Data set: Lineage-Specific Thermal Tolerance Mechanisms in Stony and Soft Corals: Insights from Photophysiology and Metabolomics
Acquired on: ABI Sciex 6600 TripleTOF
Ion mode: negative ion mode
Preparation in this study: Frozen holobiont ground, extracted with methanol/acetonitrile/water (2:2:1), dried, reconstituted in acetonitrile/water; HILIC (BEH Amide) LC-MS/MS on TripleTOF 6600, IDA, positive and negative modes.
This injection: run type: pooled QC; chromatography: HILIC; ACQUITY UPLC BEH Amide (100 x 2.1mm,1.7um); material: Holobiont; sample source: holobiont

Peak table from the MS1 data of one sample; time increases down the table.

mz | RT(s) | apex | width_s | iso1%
282.062 | 52 | 2.5e6 | 10 | -
391.286 | 52 | 2.4e6 | 3 | -
293.212 | 52 | 2.3e6 | 4 | -
108.977 | 52 | 2.3e6 | 8 | -
420.141 | 52 | 1.7e6 | 9 | -
635.308 | 52 | 1.7e6 | 7 | -
289.181 | 52 | 1.2e6 | 3 | -
413.164 | 52 | 5.8e6 | 12 | 26
807.531 | 52 | 2.0e6 | 5 | -
248.582 | 52 | 1.8e6 | 9 | -
413.291 | 53 | 3.9e6 | 7 | -
180.034 | 53 | 3.6e6 | 10 | -
78.928 | 54 | 2.8e6 | 6 | -
78.913 | 54 | 2.6e6 | 8 | -
78.924 | 54 | 2.2e6 | 3 | -
378.013 | 54 | 1.5e6 | 3 | -
483.188 | 54 | 3.0e6 | 4 | -
485.186 | 54 | 2.7e6 | 3 | -
376.015 | 54 | 2.4e6 | 3 | -
365.017 | 54 | 1.7e6 | 9 | -
325.202 | 54 | 1.1e6 | 4 | -
162.841 | 55 | 1.4e7 | 6 | -
491.067 | 55 | 4.6e6 | 7 | -
493.065 | 55 | 4.1e6 | 6 | -
397.015 | 55 | 2.9e6 | 6 | -
179.868 | 55 | 2.9e6 | 5 | -
363.020 | 55 | 2.1e6 | 3 | -
419.046 | 55 | 2.0e6 | 7 | -
245.763 | 55 | 1.9e6 | 7 | -
146.000 | 55 | 1.8e6 | 9 | -
267.983 | 56 | 1.4e7 | 10 | -
158.845 | 56 | 1.2e7 | 6 | -
317.089 | 56 | 6.8e6 | 7 | -
177.870 | 56 | 5.9e6 | 5 | -
328.937 | 56 | 3.7e6 | 3 | -
142.917 | 56 | 3.6e6 | 8 | -
399.013 | 56 | 3.1e6 | 5 | -
175.872 | 56 | 2.5e6 | 5 | -
326.939 | 56 | 2.2e6 | 3 | -
240.751 | 56 | 1.4e7 | 8 | -
238.754 | 56 | 1.4e7 | 8 | -
937.514 | 56 | 6.9e6 | 9 | 70
239.970 | 56 | 5.3e6 | 6 | -
236.756 | 56 | 4.8e6 | 8 | -
654.342 | 56 | 4.0e6 | 7 | -
324.986 | 56 | 2.2e6 | 4 | -
176.850 | 57 | 3.3e6 | 10 | -
271.047 | 57 | 3.2e6 | 7 | -
322.988 | 57 | 2.2e6 | 5 | -
190.051 | 57 | 1.6e6 | 4 | -
143.025 | 57 | 1.3e6 | 11 | -
241.768 | 57 | 1.2e6 | 7 | -
179.844 | 58 | 8.2e6 | 9 | -
184.823 | 58 | 7.1e6 | 7 | -
237.972 | 58 | 6.8e6 | 6 | -
321.040 | 58 | 3.7e6 | 5 | -
140.919 | 58 | 3.4e6 | 9 | -
198.799 | 58 | 2.1e6 | 6 | -
345.084 | 58 | 2.0e6 | 5 | -
196.801 | 58 | 1.5e6 | 5 | -
170.920 | 58 | 1.4e6 | 7 | -
182.825 | 58 | 1.3e7 | 7 | -
319.228 | 58 | 1.1e7 | 6 | 23
181.842 | 58 | 8.2e6 | 9 | -
242.749 | 58 | 3.8e6 | 8 | -
243.766 | 58 | 3.4e6 | 9 | -
78.925 | 58 | 2.5e6 | 9 | -
675.348 | 59 | 4.3e6 | 3 | -
677.346 | 59 | 4.0e6 | 4 | -
652.343 | 59 | 3.1e6 | 8 | -
496.158 | 59 | 1.9e6 | 18 | -
562.305 | 59 | 1.9e6 | 6 | -
638.327 | 59 | 1.5e6 | 5 | -
264.983 | 59 | 1.5e7 | 5 | 13
269.981 | 59 | 1.4e7 | 10 | 10
83.025 | 59 | 1.0e7 | 4 | -
624.312 | 59 | 7.0e6 | 5 | 37
668.338 | 59 | 7.0e6 | 3 | 29
78.923 | 59 | 4.6e6 | 9 | -
381.265 | 59 | 2.6e6 | 7 | -
640.326 | 59 | 1.6e6 | 4 | -
523.258 | 59 | 1.3e6 | 3 | -
325.104 | 60 | 4.4e6 | 6 | -
267.197 | 60 | 3.4e6 | 13 | -
497.167 | 60 | 2.7e6 | 22 | -
864.540 | 60 | 2.6e6 | 5 | -
862.541 | 60 | 2.5e6 | 5 | -
649.237 | 60 | 1.9e6 | 8 | -
560.307 | 60 | 1.7e6 | 8 | -
507.186 | 60 | 1.5e6 | 3 | -
205.000 | 61 | 8.5e6 | 81 | -
393.301 | 61 | 8.2e6 | 5 | 34
588.412 | 61 | 5.3e6 | 4 | -
217.062 | 61 | 3.1e6 | 15 | -
375.290 | 61 | 2.0e6 | 5 | -
595.421 | 61 | 1.8e6 | 4 | -
363.254 | 61 | 1.4e6 | 10 | -
167.108 | 61 | 1.3e6 | 4 | -
431.257 | 61 | 1.0e6 | 3 | -
229.002 | 62 | 1.3e7 | 8 | -
